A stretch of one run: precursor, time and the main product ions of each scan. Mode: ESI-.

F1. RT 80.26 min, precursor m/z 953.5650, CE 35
846.0858 <29>
845.0905 <34>
843.1078 <77>
789.6375 <25>
748.6569 <59>
747.0996 <64>
690.9470 <37>
677.0383 <81>
673.2291 <64>
671.9680 <34>
615.7991 <34>
614.7505 <100>
614.1760 <73>
612.9495 <22>
612.6523 <87>
610.5737 <50>
563.8485 <51>
562.9598 <82>
562.0797 <81>
560.3263 <58>
520.7349 <23>
520.5829 <20>
519.2163 <76>
517.7236 <49>
516.9803 <36>
502.5095 <25>
449.6691 <29>
324.1740 <29>

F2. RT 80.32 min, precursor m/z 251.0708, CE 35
251.0713 <100>
206.2042 <31>
200.0309 <16>
155.9098 <15>
155.9054 <17>
154.9743 <16>
154.9670 <18>
154.9320 <18>
154.9111 <21>
154.8963 <14>
146.1060 <16>
131.8714 <16>
123.0988 <23>
113.1286 <18>
111.8434 <23>
111.1176 <17>
105.8463 <14>
103.0406 <15>
103.0390 <14>
93.0188 <20>
83.8698 <19>
77.9456 <18>
77.9436 <21>
77.9393 <15>
71.9758 <14>
71.9743 <17>
68.9989 <23>
66.9401 <19>

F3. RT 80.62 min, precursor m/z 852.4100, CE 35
845.1049 <41>
748.6538 <55>
747.1027 <63>
746.7626 <25>
690.9330 <78>
684.3252 <29>
677.0349 <83>
671.9624 <48>
645.5589 <24>
614.7483 <72>
613.7012 <40>
612.6517 <100>
574.4861 <24>
562.5172 <43>
562.0778 <60>
560.3220 <85>
545.2436 <23>
521.1085 <39>
520.9774 <37>
520.7248 <30>
520.0898 <46>
519.2167 <75>
518.0919 <67>
516.9764 <89>
516.2400 <35>
459.9518 <25>
450.5050 <34>
241.9955 <23>

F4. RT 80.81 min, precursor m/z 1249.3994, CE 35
1129.3578 <29>
1127.6609 <16>
1124.1243 <12>
1122.3805 <20>
1120.6243 <14>
1085.3418 <12>
967.4542 <14>
966.1451 <12>
964.8346 <15>
937.3098 <100>
843.1146 <12>
748.6563 <13>
690.9433 <18>
675.7657 <12>
673.2372 <11>
615.7987 <12>
613.6973 <10>
612.6535 <21>
610.5707 <17>
563.8389 <15>
562.9569 <25>
560.3217 <13>
519.5858 <11>
519.2159 <27>
516.9780 <21>
502.5117 <13>
461.1626 <8>
450.5084 <9>

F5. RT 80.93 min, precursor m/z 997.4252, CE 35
967.4393 <65>
789.6738 <39>
618.0055 <19>
611.6119 <23>
610.5739 <44>
561.1975 <41>
561.0976 <17>
559.8888 <19>
517.7232 <100>
502.5241 <39>
498.7568 <18>
498.7070 <24>
493.2272 <24>
492.9850 <21>
492.3179 <18>
492.2524 <17>
482.1179 <19>
481.1404 <37>
480.4966 <40>
453.2924 <21>
449.8354 <23>
446.8020 <25>
406.9621 <18>
377.4090 <22>
377.1810 <21>
357.9962 <21>
355.6605 <20>
273.1540 <22>

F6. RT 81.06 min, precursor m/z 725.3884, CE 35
690.9500 <58>
681.3443 <37>
676.7200 <25>
674.4872 <40>
634.4766 <21>
612.8279 <22>
610.5777 <41>
563.0167 <19>
562.9547 <60>
561.8337 <17>
561.6407 <17>
559.4594 <54>
553.2787 <55>
553.0631 <16>
522.7701 <23>
520.7241 <44>
519.2179 <100>
516.9811 <74>
500.5193 <18>
488.4334 <23>
431.1861 <17>
430.9920 <16>
359.2395 <17>
359.0848 <15>
261.2727 <14>
255.2335 <68>
255.1896 <16>
244.2776 <19>

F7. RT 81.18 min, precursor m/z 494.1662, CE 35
480.8180 <86>
480.5015 <86>
459.9260 <47>
459.8488 <44>
459.7681 <54>
424.7320 <63>
401.2910 <98>
390.1099 <58>
380.2941 <44>
377.0163 <57>
376.9951 <77>
237.2013 <100>
229.8301 <65>
208.9195 <49>
183.0459 <54>
167.9878 <50>
167.9426 <42>

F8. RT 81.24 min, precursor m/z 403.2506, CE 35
394.4174 <16>
388.3099 <23>
359.2327 <31>
357.2471 <100>
357.2189 <25>
339.2364 <94>
332.6785 <31>
326.7806 <20>
324.0242 <19>
323.9371 <16>
303.9878 <19>
288.8128 <15>
273.7921 <28>
268.0505 <20>
268.0154 <16>
250.9232 <14>
212.0186 <15>
168.0208 <19>
163.9738 <18>
163.9069 <26>
163.8945 <19>
156.9789 <15>
154.1401 <15>
143.9189 <17>
143.8720 <18>
140.1416 <17>
136.9769 <18>
126.1635 <16>

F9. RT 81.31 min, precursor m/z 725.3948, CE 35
690.9328 <16>
679.3924 <100>
671.9690 <14>
614.7460 <16>
612.6544 <32>
610.5739 <19>
563.8379 <12>
562.9556 <31>
562.0799 <27>
560.7736 <14>
560.3203 <30>
559.4624 <15>
553.2794 <19>
546.2459 <8>
546.0300 <8>
542.5049 <9>
519.2167 <32>
518.8416 <22>
518.4701 <14>
517.7239 <33>
517.3526 <8>
517.1459 <8>
516.9798 <22>
512.9357 <10>
482.1060 <17>
391.2236 <11>
255.2340 <25>
222.9421 <10>

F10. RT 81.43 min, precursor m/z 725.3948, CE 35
690.9525 <45>
677.0395 <34>
671.9683 <27>
660.8105 <26>
656.4391 <23>
612.6549 <92>
610.5723 <49>
579.3858 <22>
562.9578 <100>
562.0845 <36>
560.3291 <63>
523.6330 <20>
520.2114 <35>
519.9604 <23>
519.5912 <22>
518.8418 <52>
516.9794 <72>
502.5092 <30>
483.8423 <20>
483.7261 <49>
482.1050 <41>
480.4967 <24>
450.6520 <29>
450.5125 <25>
301.2956 <21>
271.8768 <21>
229.9122 <21>
212.0359 <19>

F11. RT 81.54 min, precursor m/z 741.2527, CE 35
678.9174 <25>
675.7609 <45>
673.2308 <46>
614.7515 <71>
614.4195 <32>
613.6976 <34>
612.6529 <75>
612.3365 <24>
610.5746 <73>
566.7888 <23>
563.8418 <48>
562.9572 <89>
561.2069 <38>
560.7646 <35>
560.3278 <84>
520.2263 <22>
519.8135 <24>
519.2159 <74>
518.4694 <50>
518.2200 <28>
517.7220 <100>
516.9822 <38>
483.0764 <39>
480.9223 <22>
479.8548 <27>
431.3869 <23>
327.7704 <30>
327.2067 <23>

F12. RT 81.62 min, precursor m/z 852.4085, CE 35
789.6107 <38>
755.9371 <17>
748.6589 <48>
747.0927 <52>
739.7081 <17>
690.9183 <62>
675.7600 <36>
673.2277 <44>
567.8718 <17>
563.8425 <54>
562.9598 <41>
561.2004 <43>
560.3267 <17>
560.1931 <19>
559.4545 <34>
539.9496 <16>
535.3492 <27>
535.1020 <18>
519.4597 <18>
519.3397 <17>
519.2176 <76>
517.7214 <100>
516.8515 <20>
483.0757 <44>
394.8128 <40>
371.9863 <17>
273.0472 <21>
263.2133 <19>

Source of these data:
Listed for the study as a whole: Petroselinum crispum, blank sample
Acquired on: LTQ-FT (Thermo Fisher Scientific)
Sample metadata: organism: Petroselinum crispum; treatment: cultivation shelf grown; cultivar: Paramount
Data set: LC-MS analysis of parsley
Accession: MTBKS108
